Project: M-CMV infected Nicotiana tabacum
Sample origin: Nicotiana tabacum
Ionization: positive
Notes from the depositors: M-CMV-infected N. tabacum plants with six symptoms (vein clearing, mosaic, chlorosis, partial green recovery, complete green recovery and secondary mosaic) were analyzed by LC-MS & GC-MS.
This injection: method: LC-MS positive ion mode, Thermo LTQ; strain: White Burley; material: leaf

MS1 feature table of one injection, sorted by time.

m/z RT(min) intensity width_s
257.2 1.60 2.2e4 2
303.5 1.60 1.8e4 6
324.2 1.60 1.5e4 7
361.4 1.60 1.4e4 3
322.3 1.61 3.9e4 2
448.0 1.61 1.1e4 2
240.2 1.62 5.3e4 3
203.1 1.62 2.7e4 4
186.1 1.62 2.2e4 7
85.0 1.62 1.9e4 8
268.2 1.62 1.2e4 10
295.2 1.62 1.1e4 7
375.3 1.63 3.6e4 2
366.2 1.63 2.5e4 2
188.1 1.63 2.0e4 4
197.0 1.63 1.9e4 8
440.9 1.63 1.4e4 2
226.1 1.63 1.3e4 5
249.2 1.64 4.3e4 2
262.3 1.64 2.0e4 2
271.3 1.64 1.0e4 5
234.1 1.65 1.3e4 8
221.1 1.65 4.3e4 2
317.3 1.65 1.7e4 3
222.1 1.65 1.4e4 11
267.2 1.65 1.2e4 3
220.2 1.65 1.2e4 3
486.0 1.66 1.8e4 2
261.2 1.66 1.5e4 2
213.0 1.67 5.2e4 3
457.0 1.67 2.7e4 3
458.1 1.67 2.4e4 2
371.2 1.67 1.9e4 2
146.1 1.67 1.8e4 10
367.2 1.67 1.7e4 7
275.2 1.67 1.7e4 2
175.0 1.67 1.7e4 3
306.2 1.67 1.0e4 2
459.0 1.68 3.2e4 3
120.0 1.68 2.2e4 3
